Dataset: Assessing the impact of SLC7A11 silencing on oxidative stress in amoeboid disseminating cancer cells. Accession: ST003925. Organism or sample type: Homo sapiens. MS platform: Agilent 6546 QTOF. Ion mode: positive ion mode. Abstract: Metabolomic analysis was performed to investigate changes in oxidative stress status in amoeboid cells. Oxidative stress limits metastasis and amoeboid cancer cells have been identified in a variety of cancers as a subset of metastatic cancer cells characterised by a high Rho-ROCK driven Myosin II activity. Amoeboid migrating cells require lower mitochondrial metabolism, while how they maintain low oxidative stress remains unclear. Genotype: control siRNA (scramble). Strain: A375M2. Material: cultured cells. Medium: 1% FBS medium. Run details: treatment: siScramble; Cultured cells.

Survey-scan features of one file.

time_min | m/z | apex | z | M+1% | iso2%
8.17 | 269.056 | 9.5e3 | - | - | -
8.17 | 114.000 | 8.1e3 | - | - | -
8.17 | 433.561 | 6.4e3 | - | - | -
8.17 | 136.039 | 6.4e3 | - | - | -
8.19 | 1079.176 | 2.8e4 | - | - | -
8.19 | 1335.343 | 1.6e4 | - | - | -
8.19 | 561.195 | 1.2e4 | 1 | 26 | -
8.19 | 295.127 | 9.9e3 | - | - | -
8.19 | 438.092 | 9.2e3 | - | - | -
8.19 | 1065.203 | 8.2e3 | - | - | -
8.19 | 1404.850 | 7.6e3 | - | - | -
8.19 | 438.140 | 6.5e3 | - | - | -
8.19 | 601.332 | 5.9e3 | - | - | -
8.19 | 1188.283 | 5.8e3 | 1 | 67 | -
8.19 | 1064.226 | 5.7e3 | 1 | 94 | -
8.19 | 354.164 | 5.7e3 | - | - | -
8.20 | 199.070 | 1.4e4 | - | - | -
8.20 | 537.184 | 1.2e4 | 1 | 32 | -
8.20 | 295.073 | 8.9e3 | - | - | -
8.20 | 433.512 | 8.3e3 | 3 | 55 | -
8.20 | 577.179 | 6.2e3 | - | - | -
8.20 | 1514.989 | 6.0e3 | - | - | -
8.20 | 110.060 | 5.5e3 | - | - | -
8.22 | 433.461 | 1.3e4 | 3 | 51 | -
8.22 | 1308.889 | 7.3e3 | 1 | 62 | -
8.22 | 1511.334 | 5.9e3 | 1 | 120 | -
8.24 | 1473.359 | 2.3e4 | - | - | -
8.24 | 1298.896 | 1.1e4 | 2 | 233 | -
8.24 | 181.060 | 9.2e3 | - | - | -
8.24 | 1300.399 | 9.1e3 | - | - | -
8.24 | 436.181 | 8.1e3 | - | - | -
8.24 | 187.053 | 8.0e3 | - | - | -
8.24 | 1337.343 | 6.2e3 | - | - | -
8.24 | 433.608 | 6.0e3 | - | - | -
8.24 | 1524.951 | 5.9e3 | 2 | 98 | -
8.24 | 257.075 | 5.9e3 | - | - | -
8.24 | 433.899 | 5.6e3 | - | - | -
8.24 | 1601.456 | 5.4e3 | 2 | 185 | -
8.24 | 433.927 | 5.4e3 | - | - | -
8.25 | 230.047 | 2.3e4 | - | - | -
8.25 | 1297.897 | 1.8e4 | 1 | 50 | 18
8.25 | 1513.459 | 1.8e4 | 2 | 115 | -
8.25 | 142.032 | 1.5e4 | - | - | -
8.25 | 433.435 | 1.2e4 | 3 | 46 | -
8.25 | 247.074 | 1.1e4 | - | - | -
8.25 | 1385.375 | 9.0e3 | 2 | 147 | -
8.25 | 433.587 | 8.5e3 | - | - | -
8.25 | 231.043 | 8.5e3 | - | - | -
8.25 | 1601.438 | 8.2e3 | 2 | 122 | -
8.25 | 112.021 | 8.1e3 | - | - | -
8.25 | 1386.875 | 7.5e3 | 1 | 41 | -
8.25 | 433.823 | 6.9e3 | - | - | -
8.25 | 1620.912 | 6.2e3 | 1 | 64 | -
8.25 | 102.054 | 5.7e3 | - | - | -
8.25 | 114.036 | 5.6e3 | - | - | -
8.25 | 274.102 | 5.4e3 | - | - | -
8.27 | 435.248 | 2.4e4 | - | - | -
8.27 | 340.095 | 2.0e4 | 1 | 24 | -
8.27 | 258.089 | 2.0e4 | 1 | 19 | -
8.27 | 259.073 | 1.7e4 | - | - | -
8.27 | 128.034 | 1.7e4 | - | - | -
8.27 | 129.065 | 1.3e4 | - | - | -
8.27 | 433.536 | 1.1e4 | - | - | -
8.27 | 153.065 | 1.1e4 | - | - | -
8.27 | 233.058 | 1.1e4 | - | - | -
8.27 | 1320.374 | 9.5e3 | 1 | 70 | 33
8.27 | 433.508 | 9.4e3 | 2 | 57 | -
8.27 | 156.011 | 8.5e3 | - | - | -
8.27 | 185.037 | 8.1e3 | - | - | -
8.27 | 441.331 | 8.0e3 | - | - | -
8.27 | 129.995 | 7.8e3 | - | - | -
8.27 | 1602.941 | 7.4e3 | - | - | -
8.27 | 179.048 | 6.4e3 | - | - | -
8.29 | 458.119 | 9.0e3 | - | - | -
8.29 | 229.063 | 6.4e3 | - | - | -
8.29 | 398.098 | 6.2e3 | - | - | -
8.29 | 434.094 | 6.2e3 | - | - | -
8.29 | 433.679 | 5.6e3 | - | - | -
8.29 | 1316.363 | 5.5e3 | 1 | 95 | -
8.30 | 827.930 | 1.4e4 | - | - | -
8.30 | 710.083 | 1.2e4 | - | - | -
8.30 | 709.799 | 1.2e4 | - | - | -
8.30 | 1511.304 | 1.2e4 | 1 | 70 | 40
8.30 | 1475.361 | 1.1e4 | - | - | -
8.30 | 709.654 | 1.0e4 | - | - | -
8.30 | 828.260 | 9.8e3 | - | - | -
8.30 | 1065.192 | 8.0e3 | 1 | 49 | -
8.30 | 531.192 | 6.9e3 | - | - | -
8.30 | 361.115 | 6.3e3 | - | - | -
8.30 | 433.640 | 5.4e3 | - | - | -
8.32 | 709.937 | 1.3e4 | - | - | -
8.32 | 410.098 | 1.0e4 | - | - | -
8.32 | 1336.346 | 1.0e4 | 1 | 45 | 38
8.32 | 1495.335 | 9.1e3 | 1 | 73 | 54
8.32 | 417.130 | 8.9e3 | - | - | -
8.32 | 827.760 | 8.6e3 | 3 | 131 | -
8.32 | 183.058 | 8.6e3 | - | - | -
8.32 | 710.229 | 7.4e3 | - | - | -
8.32 | 108.044 | 7.3e3 | - | - | -
8.32 | 213.068 | 6.5e3 | - | - | -
